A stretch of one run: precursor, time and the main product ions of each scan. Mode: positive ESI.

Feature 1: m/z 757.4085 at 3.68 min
mass/charge	284.1617	383.2280	384.2274	256.1638	185.0894	496.3058	136.0705	342.2100	262.1086	243.1311	375.1849	285.1600	497.3185	129.1011	141.0959	213.1660	216.0639	447.1928	285.1123	245.0956	110.0670	242.1529	244.0882	685.3275	383.1425	199.1378	270.1823	714.9285	327.1922	133.0481	424.2260
Intensity	100	56	30	17	14	12	11	10	8	8	7	7	7	7	7	6	6	5	5	5	5	5	5	5	5	5	4	4	4	4	4

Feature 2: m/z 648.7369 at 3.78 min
mass/charge	346.1242	203.1020	231.0970	347.1267	417.1978	159.0909	168.0644	140.0680	445.2028	185.0936	187.1074	232.0971	204.1036	443.1762	186.0825	328.1139	215.0964	158.0890	130.0663	187.0714	245.0759	446.2002	213.0846	301.1124	227.0680	227.1033	241.1349	402.1632	487.2575	344.1448	169.0966	199.1109	136.0775	418.2021	131.0696	217.0778
Intensity	100	94	66	20	15	15	14	13	11	11	10	9	9	8	7	7	7	6	5	5	5	5	5	5	4	4	4	4	4	4	4	4	3	3	3	3

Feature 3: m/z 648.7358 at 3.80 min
mass/charge	346.1243	231.0954	203.1025	445.1936	187.1082	417.1952	245.0748	347.1252	204.1092	328.1159	185.0894	140.0721	102.0532	187.0758	227.1039	130.0661	199.1056	399.1760	256.0918	316.1499	232.1013	159.0894	427.1720	213.0890	418.2096	298.1393	186.0747	215.0996	487.7581	298.1136	611.2720	84.0436	168.0668	185.1675	446.2004	479.2017
Intensity	100	93	91	33	28	28	17	17	15	11	11	10	7	7	7	7	7	7	6	6	6	6	6	5	5	5	5	5	5	4	4	4	4	4	4	4

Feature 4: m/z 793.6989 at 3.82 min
mass/charge	191.0650	278.0964	335.1201	203.0644	242.0773	317.1114	793.7056	175.0715	434.1925	173.0555	336.1262	192.0714	260.0850	156.0281	316.1152	787.7051	279.0983	133.0613	548.2443	245.0735	131.0481	359.1552	261.0946	791.3931	730.0105	214.1141	788.3690	173.0223	732.2864	288.1258	387.1672	302.1214	412.2156	138.0561	442.2574	718.2743
Intensity	100	36	25	22	14	14	12	10	9	9	8	7	7	7	6	6	6	5	5	5	5	5	4	4	4	4	4	3	3	3	3	3	3	3	3	3

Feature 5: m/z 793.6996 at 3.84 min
mass/charge	191.0648	260.0757	335.1189	278.0982	129.1051	203.0692	262.1166	243.0826	242.0697	173.0509	793.6981	316.1138	343.2040	336.1418	769.0179	170.0903	460.2466	317.1118	324.2205	420.2205	318.1517	548.2307	755.8533	387.1664	86.0904	437.1645	691.6848	788.3595	341.1467	244.0914	636.8698	788.2967	130.0692	157.1322	434.1978	778.3819
Intensity	100	29	26	23	17	17	13	12	11	10	10	8	8	8	8	8	8	7	7	7	7	7	7	7	6	6	6	6	6	6	6	6	6	6	6	6

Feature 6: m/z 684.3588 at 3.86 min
mass/charge	116.0698	228.1337	215.1394	268.1647	383.2258	626.8290	627.3256	169.0960	577.7953	211.1081	463.7322	513.2626	570.7908	577.2986	684.3561	200.1370	183.1140	229.1373	384.2312	627.8245	464.2377	240.1694	570.2902	513.7684	578.2933	269.1686	571.3016	428.2089	212.1045	117.0731	568.7796	282.1818	499.2600	86.0959	628.3381	571.8066
Intensity	100	78	41	26	24	23	20	17	17	16	15	15	14	14	13	12	11	10	8	7	7	7	7	7	6	6	6	6	5	5	5	4	4	4	4	3

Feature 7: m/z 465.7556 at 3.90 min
mass/charge	217.1173	371.2079	199.1082	231.1286	116.0733	187.1068	281.2278	323.2302	229.1513	354.1804	112.0869	217.0905	218.1165	173.1305	269.1060	201.1227	126.0233	456.7451	120.0812	126.0587	129.1013	288.1147	166.0992	232.1267	341.2423	448.2502	211.1158	385.2281	239.1411	159.0862	243.1398	240.1245	442.2954	284.1640	200.9468	110.0736
Intensity	100	33	22	19	19	18	15	15	12	12	12	11	11	10	10	10	9	9	9	9	9	9	8	8	8	8	8	8	8	8	7	7	7	7	7	7

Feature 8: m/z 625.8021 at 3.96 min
mass/charge	623.0336	622.0280	624.0352	540.0091	156.0733	623.9532
Intensity	100	57	23	4	2	2

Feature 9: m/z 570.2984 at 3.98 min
mass/charge	147.0762	383.1480	496.2338	157.0962	468.2354	148.0792	497.2392	110.0728	129.1013	228.1329	384.1466	365.1441	171.1119	246.1406	302.1438	86.0969	201.1251	385.1592	252.1097	341.2162	211.1502	282.1530	158.1031	303.1740	416.2493	393.1729	568.2247	229.1197	287.1669	478.2823	251.1440	479.2030	130.0884	228.1102	111.0679	270.1612
Intensity	100	43	21	13	12	12	9	9	9	8	8	8	7	7	6	6	6	6	5	5	4	4	4	4	4	4	4	4	3	3	3	3	3	3	3	3

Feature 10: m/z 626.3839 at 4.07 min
mass/charge	623.0309	624.0389	541.0057	622.0420	325.1880	331.9459	477.9885	212.9133	197.1204	415.9772	229.1117	394.9758	120.0881	159.0837	559.0249	183.1486	229.1643	141.1066	289.9446	332.9629	438.2772	513.2680	214.1240	622.8864	212.1061	478.9897	520.2474	185.1278	436.9694	169.0866	254.9439	357.1411	181.0447	352.9667	542.0101	392.9623
Intensity	100	46	17	13	13	12	11	10	9	9	9	9	8	8	8	8	7	7	7	7	7	7	7	6	6	6	6	6	6	6	6	6	6	6	6	6

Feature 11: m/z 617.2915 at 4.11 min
mass/charge	540.0111	477.9871	393.9680	558.0206	413.9716	270.9825	191.9616	331.9499	226.9783	353.9515	287.9489	86.0994	463.2635	226.1210	411.9714
Intensity	100	71	49	39	37	33	25	23	22	22	21	20	19	17	17

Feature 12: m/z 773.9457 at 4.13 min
mass/charge	480.2768	481.2805	462.2661	498.2872	482.2780	516.2986	499.2920	463.2697	126.0219	337.2518	517.3014	500.2896	355.2614
Intensity	100	29	21	21	9	8	6	6	3	2	2	2	2

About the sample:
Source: Mus musculus
Mass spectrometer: maXis
Sample: material: liver; treatment: antibiotics and bile acid gavage
Project: Antibiotic Mice Liver data
